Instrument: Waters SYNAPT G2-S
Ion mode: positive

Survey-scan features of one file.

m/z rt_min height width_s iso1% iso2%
185.133 6.31 2.3e3 75 - -
141.070 6.31 2.2e3 75 - -
211.148 6.31 1.7e3 58 - -
169.101 6.31 1.6e3 42 - -
499.215 6.31 1.5e3 65 - -
322.168 6.31 1.1e3 38 - -
181.102 6.31 1.1e3 38 - -
301.140 6.31 9.4e2 26 - -
317.136 6.39 2.5e3 26 - -
177.128 6.39 2.1e3 75 - -
195.138 6.39 2.0e3 83 - -
283.152 6.39 1.7e3 79 - -
180.103 6.39 1.4e3 21 - -
335.147 6.39 1.4e3 37 - -
252.159 6.39 1.1e3 29 - -
495.218 6.39 1.0e3 26 - -
467.184 6.39 1.0e3 22 - -
451.157 6.45 1.7e3 41 - -
325.199 6.45 1.6e3 70 - -
109.102 6.54 3.2e3 53 - -
363.179 6.54 3.1e3 62 - -
177.164 6.54 2.4e3 58 - -
157.101 6.54 2.1e3 67 - -
171.117 6.54 2.1e3 92 - -
303.157 6.54 2.1e3 50 - -
213.164 6.54 1.9e3 58 - -
229.158 6.54 1.9e3 67 - -
427.192 6.54 1.6e3 38 - -
189.127 6.54 1.5e3 70 - -
227.179 6.54 1.4e3 65 - -
393.189 6.54 1.3e3 29 - -
337.161 6.60 3.2e3 21 - -
249.148 6.60 2.8e3 24 - -
395.205 6.60 2.7e3 34 - -
411.234 6.60 2.6e3 55 - -
177.091 6.60 1.7e3 41 - -
191.143 6.60 1.7e3 45 - -
259.168 6.60 1.6e3 70 - -
280.158 6.60 1.4e3 41 - -
525.229 6.60 1.0e3 91 - -
349.161 6.60 9.7e2 53 - -
245.153 6.68 2.8e3 46 - -
249.185 6.68 2.5e3 58 - -
163.112 6.68 2.1e3 58 - -
275.200 6.68 1.8e3 70 - -
217.159 6.68 1.4e3 38 - -
433.184 6.68 1.4e3 45 - -
227.143 6.68 1.2e3 24 - -
333.205 6.68 1.1e3 95 - -
407.203 6.74 3.1e3 29 - -
135.117 6.74 3.1e3 67 - -
207.138 6.74 3.0e3 38 - -
461.176 6.74 2.6e3 12 - -
275.126 6.74 2.6e3 50 - -
225.185 6.74 2.4e3 21 - -
235.169 6.74 2.2e3 46 - -
172.976 6.74 2.2e3 55 - -
307.189 6.74 1.7e3 62 - -
295.227 6.74 1.6e3 43 - -
389.193 6.74 1.2e3 41 - -
401.215 6.80 3.2e3 24 - -
319.151 6.80 3.1e3 41 - -
428.278 6.80 2.8e3 21 - -
379.245 6.80 2.8e3 21 - -
289.179 6.80 2.6e3 50 - -
151.076 6.80 2.6e3 21 - -
193.122 6.80 2.6e3 75 - -
469.203 6.80 2.3e3 29 - -
275.163 6.80 1.8e3 21 - -
351.179 6.80 1.5e3 46 - -
277.178 6.80 1.5e3 38 - -
315.195 6.80 1.4e3 46 - -
271.169 6.80 1.2e3 33 - -
507.216 6.80 1.2e3 45 - -
419.239 6.88 2.9e3 29 - -
217.122 6.88 2.5e3 87 - -
341.193 6.88 1.9e3 21 - -
533.234 6.88 1.4e3 34 - -
261.184 6.88 1.2e3 53 - -
360.183 6.94 3.1e3 21 - -
309.204 6.94 2.9e3 21 - -
463.268 6.94 2.8e3 17 - -
175.148 6.94 2.7e3 75 - -
379.210 6.94 2.7e3 25 - -
309.167 6.94 2.6e3 41 - -
383.204 6.94 2.5e3 43 - -
347.183 6.94 2.4e3 37 - -
537.265 6.94 2.4e3 41 - -
215.179 6.94 1.9e3 58 - -
509.234 6.94 1.6e3 62 - -
317.211 6.94 1.6e3 79 - -
425.215 6.94 1.5e3 33 - -
231.174 6.94 1.4e3 75 - -
307.152 6.94 1.3e3 21 - -
381.225 6.94 1.3e3 21 - -
363.215 6.94 9.5e2 41 - -
427.231 7.02 3.2e3 17 - -
355.208 7.02 2.8e3 24 - -
391.208 7.02 2.8e3 54 - -
137.132 7.02 2.5e3 34 - -
149.133 7.02 2.4e3 84 - -
375.214 7.02 2.4e3 34 - -
335.220 7.02 2.1e3 62 - -
351.214 7.02 2.1e3 55 - -
395.240 7.02 1.8e3 87 - -
417.224 7.02 1.7e3 46 - -
435.235 7.02 1.4e3 66 - -
453.245 7.02 1.4e3 41 - -
407.240 7.02 1.2e3 25 - -
247.132 7.08 2.9e3 29 - -
563.281 7.08 2.5e3 41 - -
559.324 7.08 1.5e3 29 - -
199.148 7.16 2.0e3 75 - -
523.286 7.16 1.4e3 12 - -
140.069 7.16 1.3e3 29 - -
467.225 7.22 3.1e3 17 - -
493.239 7.22 1.9e3 20 - -
544.309 7.22 1.6e3 24 - -
125.987 7.22 8.6e2 45 - -
267.193 7.28 2.3e3 20 - -
191.180 7.28 1.8e3 12 - -
319.226 7.28 1.5e3 45 - -
345.202 7.28 6.2e2 40 - -
401.231 7.36 1.8e3 17 - -
243.137 7.36 7.6e2 29 - -
635.375 7.42 2.4e3 22 - -
517.238 7.42 8.2e2 32 - -
240.070 7.50 2.7e3 36 - -
303.232 7.50 2.3e3 17 - -
507.256 7.50 1.2e3 13 - -
441.185 7.50 1.1e3 20 - -
217.032 7.50 1.0e3 46 - -
414.269 7.50 7.7e2 68 - -
237.149 7.56 2.6e3 13 - -
399.324 7.56 1.5e3 32 - -
464.277 7.56 5.8e2 15 - -
505.277 7.56 5.0e2 37 - -
449.251 7.64 2.2e3 25 - -
263.237 7.64 1.5e3 15 - -
493.276 7.64 1.3e3 15 - -
156.042 7.64 4.2e2 48 - -
393.221 7.64 3.7e2 32 - -
497.271 7.70 2.3e3 20 - -
350.254 7.70 2.2e3 32 - -
329.170 7.70 8.0e2 28 - -
194.118 7.70 7.3e2 156 - -
615.351 7.76 2.4e3 28 - -
359.221 7.76 6.1e2 25 - -
184.887 7.76 5.8e2 33 - -
193.131 7.76 3.3e2 68 - -
117.960 7.83 1.1e3 96 - -
435.199 7.89 1.2e3 13 - -
351.255 7.89 8.7e2 45 - -
343.189 7.89 2.8e2 28 - -
329.209 7.97 7.5e2 25 - -
337.234 8.03 1.7e3 15 26 -
249.183 8.03 1.2e3 33 - -
242.283 8.03 7.3e2 28 - -
215.891 8.03 3.3e2 72 - -
303.193 8.03 2.3e2 36 - -
146.980 8.03 2.3e2 68 - -
307.187 8.11 1.4e3 20 - -
102.955 8.11 6.3e2 101 - -
116.973 8.11 4.6e2 41 - -
112.968 8.11 3.0e2 79 - -
280.094 8.11 2.6e2 35 - -
230.141 8.11 2.2e2 40 - -
167.987 8.16 3.2e2 89 - -
200.862 8.16 1.9e2 23 - -
195.931 8.16 1.9e2 28 - -
175.133 8.22 6.1e2 20 - -
325.195 8.22 1.9e2 36 - -
395.239 8.30 1.9e3 24 - -
385.178 8.30 1.0e3 23 25 -
137.965 8.30 2.9e2 91 - -
119.089 8.30 2.9e2 20 - -
119.957 8.30 2.5e2 68 - -
110.072 8.30 2.0e2 36 - -
533.215 8.30 2.0e2 33 - -
126.960 8.36 8.6e2 104 - -
436.344 8.36 7.7e2 28 - -
268.300 8.36 4.4e2 31 - -
143.981 8.36 4.2e2 101 - -
101.964 8.36 4.0e2 104 - -
149.083 8.36 2.1e2 28 - -
445.168 8.36 2.1e2 23 - -
245.879 8.36 1.8e2 41 - -
402.356 8.44 2.2e3 13 - -
135.970 8.44 2.1e2 31 - -
140.962 8.44 1.7e2 36 - -
116.963 8.44 1.6e2 21 - -
115.965 8.49 2.3e3 121 - -
100.511 8.49 8.6e2 88 - -
143.959 8.49 7.2e2 133 - -
304.299 8.49 5.3e2 20 - -
277.033 8.49 5.0e2 31 - -
321.203 8.49 3.1e2 23 - -
349.180 8.49 2.5e2 24 - -
263.199 8.57 1.3e3 15 - -
293.210 8.57 5.9e2 32 - -
